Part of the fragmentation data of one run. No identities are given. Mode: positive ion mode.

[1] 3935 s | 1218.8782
561.6971 9802
590.6398 3445
605.2889 4021
613.7341 2186
615.7167 5598
631.9705 2684
640.7468 3090
642.7321 3771
657.6824 3172
658.6802 5623
1081.5504 2395
1107.4141 2629
1175.3503 2789
1201.4535 9999

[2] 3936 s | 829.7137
184.0848 9999
688.8622 3440
811.9335 3200

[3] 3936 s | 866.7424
120.9660 1239
146.9817 2585
184.0736 9999
207.9980 8324
264.2694 1354
497.5459 726
524.5733 1321
525.5833 1437
621.5263 658
659.5959 1711
661.6023 1052
681.5739 961
683.6595 2783
807.6620 1300

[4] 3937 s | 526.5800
507.9267 9999
508.7913 645

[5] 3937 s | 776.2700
149.0449 6830
167.0555 2370
184.0735 9999
221.0845 7436
222.0852 3174
223.0809 4870
225.0432 6493
226.0432 2442
227.0396 4209
239.0951 4331
240.0958 2201
241.0917 2976
299.0623 2780
301.0590 3457

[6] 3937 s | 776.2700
221.1643 5395
222.1578 3032
223.1493 4978
295.2008 4267
296.1725 3183
297.2106 5644
369.3331 2534
370.2978 3613
371.2542 8832
372.2293 3313
373.1953 2668
719.8273 3266
758.0806 5141
759.2969 9999

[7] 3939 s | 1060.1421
245.3096 411
431.3034 2766
471.3356 613
472.3362 883
510.5648 456
524.5763 9364
525.5701 404
536.5758 9999
550.5885 432

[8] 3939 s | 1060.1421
431.4288 1252
472.4567 526
473.5750 444
524.7386 9999
536.7591 6274
550.7828 417
1042.1589 600

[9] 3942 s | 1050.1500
524.5768 5053
525.5804 9999
526.5838 5029

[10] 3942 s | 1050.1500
524.8080 6567
525.7485 9999
526.7054 3847

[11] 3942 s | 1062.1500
272.2945 485
300.3244 696
431.3046 422
459.3381 810
510.5612 664
524.5764 9999
525.5779 2793
526.5863 1308
536.5772 1341
537.5819 3147
538.5929 7524
552.6093 795

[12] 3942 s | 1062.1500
459.4966 481
505.5706 465
510.7355 579
524.7477 9281
525.7477 5292
526.7493 2651
536.8331 1683
537.7684 2612
538.7399 9999
552.8099 795
1030.1219 1064
1044.2146 790

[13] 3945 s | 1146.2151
267.2686 1621
323.3309 2600
524.5762 5444
622.6495 9999

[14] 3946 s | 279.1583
149.1245 2085
205.1125 9999
205.8008 1504
261.2687 498

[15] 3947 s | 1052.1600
524.5765 1709
525.5804 6669
526.5838 9999
527.5865 6591
528.5894 1482

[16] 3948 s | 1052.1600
524.7888 2030
525.7905 7187
526.7628 9999
527.7493 6332
528.7451 1390

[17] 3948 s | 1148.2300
205.9079 632
300.3250 655
323.3276 709
507.4415 602
510.5517 932
524.5754 4106
525.5789 1726
526.5778 1025
622.6488 1006
623.6523 2966
624.6640 9999
661.8610 635
720.1850 600
1125.6152 770

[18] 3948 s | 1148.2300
524.7274 1069
622.8608 1312
623.8615 3235
624.8401 9999

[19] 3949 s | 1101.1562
472.6512 1911
499.5468 4096
514.5392 1094
524.8021 2097
525.6726 4245
526.6980 1830
538.6678 1221
540.5665 9999
541.5667 3122
576.8911 1337
577.7915 2148
763.0874 1094
1069.2592 1048
1083.3303 5761

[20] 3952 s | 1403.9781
578.7877 5600
671.0059 9496
697.1122 9384
826.8494 9311
831.0111 6357
854.5496 7094
879.2548 7104
1060.6949 6088
1085.3081 8510
1201.4452 5732
1269.2535 8227
1347.4186 9999
1348.2542 6596
1386.5706 9442

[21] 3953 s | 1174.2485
650.9384 8324
651.9395 9999
670.8705 1620
688.9553 1921
1013.1658 1188

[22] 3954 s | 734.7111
184.1920 9999
185.1705 973
465.7209 1273
519.7222 3964
524.8218 858
547.7772 904
573.7879 1708
658.9307 2431
676.8947 4455
697.9114 974
699.9269 2041
715.9086 4050
716.9716 8002
717.8993 5126

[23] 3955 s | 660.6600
629.8951 1054
630.8729 1396
641.1511 460
641.8803 7114
642.8321 9999
643.5494 503

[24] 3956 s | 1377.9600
554.3781 3662
606.7242 4467
717.1307 2274
792.9830 2442
793.9344 3178
1041.3237 3037
1170.2439 3298
1234.3696 2568
1290.8311 3230
1332.4180 3361
1342.3890 3271
1359.5615 8114
1360.4641 9999
1366.7471 5624

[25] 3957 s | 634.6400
252.2688 1138
253.2720 1262
264.2690 7778
265.2723 9999
266.2755 3447
268.3002 4043
282.2796 1872
283.2827 2192
284.2856 748
292.3004 954
293.3034 1573
592.6406 906
616.6374 2080
634.6393 1980

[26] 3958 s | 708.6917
465.5493 831
467.5652 1793
493.6747 828
603.8452 467
632.8881 848
650.7878 2044
651.7468 3977
652.7324 3252
663.9146 437
672.9321 572
673.9155 746
689.8823 1792
690.9298 9999
691.9285 2693

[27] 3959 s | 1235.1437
524.7992 1611
577.7850 3520
604.0591 2951
604.7650 1456
605.6866 3308
630.6664 1794
633.7034 1659
647.4096 2534
648.8252 1550
660.5288 2739
710.9647 2306
711.9299 3911
1123.3092 1672
1217.4181 9999

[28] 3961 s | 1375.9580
690.6212 2405
692.7173 2057
740.5444 2820
748.7875 6918
774.9408 3579
789.8463 2519
799.7168 4763
913.3574 3259
917.0197 2776
1013.2903 3798
1016.2324 2763
1092.3862 3442
1196.5381 2195
1359.2516 9999

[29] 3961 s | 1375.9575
552.9375 3936
603.4653 4079
752.1288 4627
766.0871 6210
794.0300 5644
796.8420 3844
1038.1971 7916
1076.1935 4978
1148.0519 4250
1174.4370 3991
1271.3126 4100
1357.4218 5061
1358.1600 8920
1358.8276 9999

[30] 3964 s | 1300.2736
626.8276 1869
651.0858 2403
715.8125 2146
726.1542 2629
739.7318 2544
777.9000 1865
854.9651 2091
939.0647 2558
1177.0714 3230
1198.5131 2165
1241.2166 2016
1281.0830 2849
1282.3322 9999
1283.4858 3320

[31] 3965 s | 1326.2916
606.7795 1705
715.4364 1836
739.6544 3925
741.7550 2551
742.9206 2798
801.7906 2741
803.1239 4936
977.2166 2768
1183.2604 1781
1240.8977 2624
1265.4652 1876
1278.1528 1799
1308.4830 9999
1309.7628 2658

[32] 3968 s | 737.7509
485.5736 913
624.9818 597
625.8397 738
651.0127 1008
674.9622 1082
677.6122 817
679.8385 1518
681.7119 9999
682.3927 576
702.0631 697
702.9606 2661
719.0123 666
719.9254 9398
720.9098 3632

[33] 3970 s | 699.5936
357.4305 4704
375.4458 1578
429.4869 9999
447.4615 443
680.9247 986
681.8334 5131

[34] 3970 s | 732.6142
102.9850 2531
120.9956 9999
184.0735 8290
193.0166 1875

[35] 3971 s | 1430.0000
576.6820 1717
825.8970 2425
826.9349 2176
827.8397 1841
851.7880 2093
852.8956 9999
853.8306 3144
854.9906 2351
921.2892 2123
1317.4655 1786
1393.8239 2308
1396.9896 1667
1411.5521 2234
1412.6028 5126

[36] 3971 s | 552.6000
268.3004 238
272.2952 619
282.3159 218
294.3157 239
295.3195 316
296.3315 1997
297.3350 316
300.3263 1242
324.3623 88
533.5865 377
534.5999 565
552.6078 9999

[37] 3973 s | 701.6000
357.4294 4099
375.4528 1184
429.5167 6132
430.5157 9999
431.4825 6269
682.7974 9267
683.8440 6176

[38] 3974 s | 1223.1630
524.8680 1171
525.7979 1355
526.8541 1154
605.7041 424
612.7509 615
618.6460 418
636.8018 496
661.6544 470
662.7051 514
697.0001 1561
697.9706 6054
698.9718 9999
700.0577 2976
1205.3507 1590

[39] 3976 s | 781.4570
340.1979 3310
390.4785 562
391.4688 406
408.1679 1339
694.8035 826
725.8118 2934
746.9877 469
762.9729 1557
764.3445 9999

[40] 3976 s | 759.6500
184.1027 2510
281.0786 478
503.5257 935
504.4380 663
699.9829 798
701.6715 1258
703.7769 893
723.9357 1046
741.1213 1562
741.9767 9999
743.0090 922

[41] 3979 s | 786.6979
184.1735 9999
392.4443 2469
550.7921 469
645.8398 632
669.9672 449
699.8676 5136
754.8092 405
768.0050 2849
768.9832 4948
769.9731 557

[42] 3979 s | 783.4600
340.1338 3112
341.2182 1026
342.0919 4084
600.8475 1235
723.8333 1395
725.0168 1079
726.1825 1368
726.8363 773
727.9260 1367
747.9738 853
765.0151 5634
766.0112 9999
766.6891 8534
774.4036 851

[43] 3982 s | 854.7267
184.1028 5583
545.6234 1052
598.7264 1252
699.8392 4654
713.8553 9999
767.8000 1358
795.9281 1599
796.8593 1213
799.0297 1042
811.8997 1463
819.2498 931
835.9973 1972
836.9786 8348
837.9863 1209

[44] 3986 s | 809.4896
524.6951 777
585.7269 617
626.8331 702
697.8079 1563
711.9413 804
736.0087 636
749.7932 1547
750.7938 2422
751.9745 980
753.0116 1458
753.8364 7493
765.4216 634
791.0033 4896
792.0049 9999

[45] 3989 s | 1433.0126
714.7819 6176
827.0684 5746
828.8696 6791
830.9698 7323
843.8198 6113
869.7948 5146
885.6534 5131
1170.6677 4860
1230.2562 9999
1359.6810 5219
1400.5430 8144
1401.4716 5571
1414.6903 5092
1415.4570 7670

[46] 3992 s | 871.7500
184.1196 9999
185.0862 1321
615.6987 2287
686.9133 680
852.9888 1183
854.0076 4992

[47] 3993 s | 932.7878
95.0855 425
184.0735 9999

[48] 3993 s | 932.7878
575.6998 701
577.7539 1582
603.7528 3032
615.6899 2671
633.8075 781
870.2098 1075
875.1097 845
880.0461 2678
882.0149 9999
898.0164 8925
899.0983 1034
914.2942 1985
915.1115 6010
916.0745 1398

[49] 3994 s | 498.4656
479.9561 9999

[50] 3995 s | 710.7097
411.4857 7426
437.4842 3049
439.5353 7660
465.5690 9062
467.5568 5532
493.5886 9999
495.6055 923
521.5956 8832
549.6648 7939
652.8352 5019
654.7860 612
691.9402 654
692.8656 2064
693.8271 3149

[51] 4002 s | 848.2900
149.0450 4487
167.0554 1651
184.0733 9999
185.0769 1681
221.0843 6899
222.0846 1703
223.0817 1348
225.0431 5087
226.0431 1153
227.0387 1218
239.0950 3764
281.0512 1604
295.1022 1515
299.0617 2822

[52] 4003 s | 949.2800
550.7753 1470
551.7120 1233
605.9811 773
615.8741 1604
868.1835 758
873.4387 1050
886.3654 1013
888.0680 760
891.0637 1993
898.0349 1038
914.1404 2068
917.0134 740
931.0638 9999
932.0483 2993

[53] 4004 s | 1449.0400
575.7896 2536
827.7703 2759
845.7640 2934
848.9244 4714
849.9113 3391
855.0505 4152
856.7261 4736
871.6625 6113
872.6663 5385
873.7034 9999
874.7885 6948
875.7681 3134
876.8058 5082
900.8623 2688

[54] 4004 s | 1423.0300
547.9099 1977
573.8602 1224
574.7082 3337
575.6815 3579
576.6921 2500
821.5663 3296
822.6410 2168
846.7201 1411
847.7842 9999
848.7893 8466
849.6768 5278
850.7053 9125
875.7073 2917
876.7626 6606

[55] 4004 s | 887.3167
124.9991 407
184.0735 9999
185.0773 1694
868.8555 473

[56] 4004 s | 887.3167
184.1227 692
774.9116 876
799.9705 817
827.0739 1434
827.9800 1043
829.0521 1110
831.2103 590
832.0629 598
842.1346 657
851.1163 817
852.2080 1025
855.0885 646
869.0858 9999
870.1412 7446

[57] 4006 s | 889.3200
576.7215 1174
577.9414 2321
589.6154 3584
590.7867 1099
615.7480 2083
759.0010 1006
801.9557 1469
816.2303 984
828.6130 963
830.1365 1300
834.0380 1071
854.2152 1339
871.1418 9999
872.1136 9393

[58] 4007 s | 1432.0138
583.6595 5261
742.9762 7496
827.9154 4595
828.8867 6859
830.7042 4451
831.7030 5397
843.8665 6391
855.7334 4565
869.6211 4403
871.0065 5883
1358.2606 5058
1372.4640 7179
1413.6176 7367
1414.5782 9999

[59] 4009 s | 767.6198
515.5635 740
539.6987 1543
636.7457 842
650.9462 814
693.9949 1633
708.1051 802
709.9381 1134
710.8435 1422
711.8171 8880
722.0151 744
732.0624 743
749.0225 2626
749.9297 9999
750.8735 1900

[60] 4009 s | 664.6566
548.8476 844
553.6173 461
608.7176 581
609.6243 3619
629.9926 463
630.8322 740
646.9641 2963
647.9094 9999
648.8015 1502

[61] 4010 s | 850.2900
221.2110 4272
222.1957 2505
223.1972 3020
295.2845 2666
296.2445 3127
297.2535 3564
369.2843 2844
370.2961 2062
371.3049 4946
372.2925 2010
575.7173 9999
576.7140 7040
832.1941 4108
833.3032 6640

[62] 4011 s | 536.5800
281.2035 974
503.2675 1770
517.8793 1107
519.0347 9999
519.8276 895

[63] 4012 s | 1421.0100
343.2340 4191
777.2977 5048
817.7328 3711
822.6112 3574
834.1123 5620
845.6335 4646
866.8557 3396
871.8931 9843
1046.1714 3047
1147.1440 6000
1309.3318 9999
1360.5515 4934
1387.4143 3962
1402.5410 6410

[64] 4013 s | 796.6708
95.0855 607
180.1306 481
184.0733 9999
294.3184 982
493.0247 550
511.0602 556
520.8068 576
526.4387 493
536.3436 559
660.0900 531
750.7172 1817
758.3317 549
764.4244 503
778.7084 983

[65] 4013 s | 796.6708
184.2159 584
419.2150 547
655.8959 1028
684.9075 787
709.9131 1113
737.8910 768
739.0627 679
740.8795 1425
751.8705 1337
763.8215 1935
765.0212 826
778.2932 1114
779.0190 9999
779.9889 1710

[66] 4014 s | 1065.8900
433.4221 607
456.4614 427
473.4989 943
487.5248 696
488.5220 745
505.5490 5903
525.7729 481
539.7749 482
540.7729 441
561.6986 2383
825.8909 889
994.1942 1306
1017.1805 509
1034.1448 9999

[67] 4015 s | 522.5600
504.7780 9999

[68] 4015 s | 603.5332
93.0701 1191
95.0858 7319
97.1014 4170
107.0858 1410
109.1014 5268
111.1171 2466
121.1014 4126
123.1171 2710
135.1170 3911
137.1327 1090
149.1327 2195
247.2424 2086
265.2530 4514
603.5394 9999

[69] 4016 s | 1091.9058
433.4628 424
473.5066 875
487.5436 1750
488.5340 1594
505.5249 5146
539.7773 505
552.8257 550
553.8264 433
587.7401 2593
825.9016 660
1020.1561 1262
1043.1447 444
1060.1714 9999
1060.9249 402

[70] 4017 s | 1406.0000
641.6038 2893
777.8870 2790
803.9109 3896
818.8835 8158
880.2343 3369
1044.2020 4106
1220.3527 3950
1318.4014 3029
1347.6639 2680
1369.6599 3601
1370.6193 3313
1374.4855 3942
1387.8798 6108
1388.8030 9999

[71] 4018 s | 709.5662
597.4442 2610
653.5060 9999
709.5688 1142

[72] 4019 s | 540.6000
521.8568 9999
522.8607 1112

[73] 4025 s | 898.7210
184.1726 9999
184.9224 669
615.7034 669
616.8171 972
634.8392 781
641.6879 694
642.8287 756
713.8640 1411
839.1237 642
840.3094 506
841.1377 572
880.1846 2820
881.0968 5507
881.9872 687

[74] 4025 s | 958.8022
575.6642 931
577.6726 961
603.7382 3191
625.8177 818
641.7740 2900
659.7795 1131
906.0287 4162
908.0526 9999
923.4095 1271
924.0637 8031
925.0745 1018
940.1610 2088
941.1067 8183
942.0769 1246

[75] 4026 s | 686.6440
429.2503 811
430.3315 852
431.2970 1790
432.4405 541
560.8654 438
626.8203 624
627.8696 958
628.8447 1469
630.8553 421
651.9361 1316
667.9194 3175
668.9280 9999
669.8673 3317

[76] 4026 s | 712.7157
467.5599 1082
580.8513 5572
581.8955 6225
611.9548 1042
641.8712 753
652.9362 1124
653.8860 6219
654.8333 7507
655.7405 2916
656.8496 3045
677.8867 859
693.8873 7052
694.9285 9999
695.9294 2083

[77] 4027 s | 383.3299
107.1061 2325
131.1596 2170
157.1699 8134
161.1517 2175
175.2173 1721
229.2346 2055
271.3329 5331
299.3347 2152
322.7974 2481
324.6591 2441
327.2596 9999
355.7531 3403
364.3929 4731
366.4084 6518

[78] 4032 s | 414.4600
282.3159 2690
283.3192 6440
284.3231 1793
285.3347 3188
286.3379 880
300.3262 3855
301.3297 9999
302.3328 2973
414.4558 837

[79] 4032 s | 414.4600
286.3436 9999
287.2231 534

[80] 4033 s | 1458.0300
577.7843 6640
605.8119 5585
606.7145 4167
849.7896 4052
850.6808 6772
852.5862 6347
853.9760 9999
854.8584 7543
879.7615 7055
880.8568 4660
881.9901 9560
1425.6353 4331
1439.6755 6537
1440.4994 8510

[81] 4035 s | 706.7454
184.0735 9999
706.7441 3117

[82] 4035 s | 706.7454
184.1082 1846
648.8657 1434
671.0068 673
687.9318 2892
688.9058 9999
689.8857 3370

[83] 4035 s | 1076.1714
282.3158 861
296.3314 1443
520.5818 498
524.5768 2347
538.5923 9999
552.6078 2522

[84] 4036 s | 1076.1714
524.8219 2746
525.8214 493
538.7963 9999
539.5457 679
551.8595 591
552.8358 2766

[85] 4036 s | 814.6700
184.0832 3464
364.3434 8031
390.3947 3220
392.4171 9999
423.5103 4572
451.5237 4099
629.7036 2605
796.1498 1503
796.9459 7270
797.7675 663

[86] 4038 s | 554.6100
535.9454 9999
536.9616 657

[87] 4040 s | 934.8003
479.4440 1147
564.8739 873
577.6663 1916
601.7361 2289
603.6999 2118
617.7617 3396
743.8818 1175
757.8221 1422
882.0135 2734
883.9852 9999
900.0161 6342
901.0187 1044
916.2008 2158
917.1073 4851

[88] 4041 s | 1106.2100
552.6077 5014
553.6110 9999
554.6141 4731

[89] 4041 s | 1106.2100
552.8383 5165
553.7946 9999
554.7517 5039

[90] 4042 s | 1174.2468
267.2681 9096
295.2904 412
323.3308 7323
356.3870 435
538.5895 417
552.6079 9999
622.6310 3042
622.6984 6581

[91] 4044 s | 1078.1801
296.3316 556
297.3351 491
524.5770 5400
525.5807 9530
526.5840 4333
552.6085 5009
553.6117 9999
554.6151 5307

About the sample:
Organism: Homo sapiens
Instrument: LTQ Orbitrap Velos
Sample: material: primary human airway epithelial cells; method: lipidomics LC-MS/MS positive mode, HSS T3 column, LTQ Orbitrap Velos; time: 12 h; treatment: icMERS-CoV infection
Study: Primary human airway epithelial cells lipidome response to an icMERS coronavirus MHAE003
